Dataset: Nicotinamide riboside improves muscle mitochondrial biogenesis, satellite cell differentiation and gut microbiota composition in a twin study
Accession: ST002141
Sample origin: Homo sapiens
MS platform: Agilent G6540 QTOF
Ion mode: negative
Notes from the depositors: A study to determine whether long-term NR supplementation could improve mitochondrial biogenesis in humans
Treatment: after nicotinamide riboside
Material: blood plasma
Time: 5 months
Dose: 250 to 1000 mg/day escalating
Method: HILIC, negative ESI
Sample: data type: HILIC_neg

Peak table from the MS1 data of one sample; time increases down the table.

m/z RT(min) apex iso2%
408.994 8.73 8.4e2 -
453.001 8.74 9.5e2 -
565.000 8.75 9.4e2 -
390.994 8.75 8.9e2 -
432.995 8.76 8.3e2 -
661.003 8.76 8.3e2 -
496.999 8.77 8.5e2 -
599.004 8.77 8.0e2 -
386.992 8.79 9.6e2 -
480.996 8.79 8.3e2 -
384.992 8.79 7.9e2 -
244.987 8.80 9.7e2 -
512.995 8.80 9.0e2 -
550.995 8.80 8.0e2 -
380.998 8.81 1.3e3 -
418.994 8.81 1.0e3 -
508.995 8.81 9.3e2 -
593.004 8.81 8.9e2 -
322.992 8.81 8.1e2 -
428.996 8.82 8.4e2 -
256.989 8.82 8.4e2 -
570.996 8.82 8.3e2 -
326.995 8.82 8.3e2 -
482.997 8.83 8.6e2 -
450.991 8.83 8.1e2 -
244.991 8.84 9.0e2 -
440.995 8.86 8.9e2 -
388.993 8.86 8.8e2 -
452.997 8.86 8.1e2 -
522.999 8.87 8.9e2 -
226.993 8.87 8.0e2 -
686.995 8.88 9.0e2 -
549.001 8.89 8.1e2 -
404.997 8.90 9.1e2 -
226.995 8.91 9.1e2 -
540.996 8.92 8.6e2 -
396.993 8.93 8.9e2 -
352.992 8.93 8.2e2 -
464.997 8.95 1.0e3 -
468.994 8.95 9.0e2 -
447.000 8.95 7.9e2 -
334.994 8.96 8.9e2 -
318.983 8.97 8.5e2 -
448.997 8.97 8.4e2 -
489.001 8.97 8.0e2 -
552.999 8.98 8.3e2 -
390.997 9.00 1.0e3 -
356.995 9.00 1.0e3 -
554.997 9.00 9.3e2 -
320.997 9.01 1.0e3 -
338.992 9.01 9.9e2 -
636.998 9.01 8.2e2 -
376.990 9.02 9.9e2 -
408.993 9.02 9.7e2 -
440.995 9.03 9.1e2 -
484.999 9.03 9.1e2 -
480.997 9.03 8.9e2 -
418.991 9.03 8.2e2 -
582.997 9.04 8.4e2 -
368.994 9.04 7.9e2 -
502.999 9.05 8.1e2 -
438.998 9.06 8.6e2 -
284.997 9.06 8.3e2 -
386.992 9.07 8.1e2 -
416.997 9.08 8.1e2 -
341.001 9.09 9.8e2 -
526.998 9.09 7.9e2 -
467.004 9.10 8.0e2 -
522.998 9.10 7.9e2 -
452.997 9.11 9.5e2 -
458.991 9.11 9.2e2 -
368.988 9.11 9.0e2 -
518.993 9.11 8.3e2 -
510.997 9.11 8.1e2 -
244.986 9.13 1.1e3 -
406.995 9.13 8.5e2 -
590.996 9.13 8.4e2 -
423.001 9.13 7.9e2 -
537.005 9.14 8.4e2 -
348.991 9.14 8.2e2 -
296.998 9.15 8.8e2 -
228.993 9.15 8.1e2 -
595.003 9.17 8.7e2 -
308.998 9.18 1.1e3 -
356.998 9.18 9.7e2 -
294.987 9.18 9.5e2 -
396.994 9.21 8.9e2 -
486.995 9.22 8.1e2 -
472.998 9.23 1.1e3 -
226.995 9.24 9.4e2 -
552.993 9.25 9.1e2 -
538.996 9.26 9.9e2 -
476.997 9.26 8.1e2 -
302.988 9.26 7.9e2 -
418.990 9.29 8.0e2 -
466.995 9.30 8.6e2 -
644.996 9.30 7.9e2 -
294.983 9.31 1.0e3 -
490.995 9.32 8.6e2 -
646.999 9.32 8.2e2 -
574.997 9.33 9.5e2 -
324.990 9.33 8.7e2 -
565.001 9.33 8.3e2 -
376.987 9.33 8.2e2 -
422.999 9.34 8.6e2 -
454.998 9.34 8.3e2 -
354.987 9.34 8.0e2 -
464.996 9.35 9.2e2 -
390.995 9.35 8.7e2 -
610.997 9.36 7.9e2 -
244.985 9.37 9.6e2 -
434.993 9.39 1.0e3 -
356.995 9.40 9.5e2 -
587.003 9.40 8.6e2 -
376.993 9.40 8.1e2 -
386.989 9.41 1.0e3 -
374.995 9.41 9.2e2 -
292.987 9.41 8.6e2 -
504.996 9.41 8.2e2 -
572.999 9.42 8.4e2 -
456.996 9.42 8.2e2 -
450.995 9.43 9.7e2 -
113.989 9.43 8.1e2 -
472.994 9.44 9.3e2 -
470.992 9.44 8.8e2 -
401.001 9.45 8.4e2 -
428.993 9.47 8.4e2 -
298.995 9.47 8.2e2 -
549.001 9.48 8.5e2 -
430.994 9.48 8.0e2 -
440.997 9.49 8.9e2 -
382.995 9.52 1.2e3 -
318.985 9.53 1.1e3 -
505.002 9.53 9.3e2 -
406.994 9.53 8.0e2 -
408.995 9.54 8.7e2 -
708.997 9.54 8.5e2 -
454.998 9.55 9.1e2 -
338.995 9.56 9.1e2 -
350.996 9.57 1.2e3 -
362.988 9.57 9.7e2 -
470.999 9.57 8.1e2 -
432.993 9.58 8.8e2 -
394.994 9.58 8.1e2 -
637.003 9.58 8.0e2 -
256.988 9.59 1.2e3 -
376.989 9.59 8.7e2 -
404.998 9.60 8.2e2 -
392.997 9.60 8.0e2 -
244.987 9.61 1.1e3 -
478.991 9.61 8.9e2 -
434.995 9.61 8.1e2 -
499.001 9.61 7.9e2 -
268.987 9.62 1.1e3 -
226.995 9.64 1.1e3 -
456.992 9.65 9.8e2 -
488.992 9.66 9.3e2 -
632.999 9.66 8.4e2 -
342.987 9.66 8.0e2 -
465.001 9.68 8.6e2 -
540.995 9.68 8.4e2 -
262.993 9.69 9.3e2 -
256.987 9.70 8.2e2 -
404.994 9.71 1.0e3 -
418.996 9.71 9.7e2 -
484.994 9.72 1.0e3 -
314.989 9.73 8.5e2 -
390.994 9.74 9.0e2 -
468.994 9.74 8.1e2 -
548.995 9.75 8.7e2 -
370.996 9.75 8.1e2 -
440.990 9.75 7.9e2 -
406.993 9.76 1.0e3 -
451.000 9.77 8.9e2 -
530.999 9.77 8.0e2 -
374.990 9.78 1.1e3 -
244.988 9.78 1.1e3 -
537.002 9.78 8.5e2 -
448.999 9.79 8.3e2 -
516.997 9.80 1.1e3 -
228.992 9.81 9.1e2 -
307.000 9.82 9.4e2 -
434.990 9.82 8.9e2 -
247.003 9.83 9.6e2 -
632.997 9.83 9.3e2 -
242.992 9.83 8.4e2 -
294.984 9.85 1.2e3 -
470.998 9.85 9.9e2 -
338.994 9.85 9.0e2 -
456.994 9.86 9.7e2 -
344.989 9.86 8.4e2 -
334.995 9.87 8.8e2 -
613.001 9.87 7.9e2 -
588.999 9.88 1.0e3 -
386.995 9.88 8.8e2 -
324.994 9.88 8.8e2 -
318.985 9.88 8.0e2 -
368.992 9.89 1.1e3 -
300.992 9.90 1.1e3 -
230.988 9.90 8.8e2 -
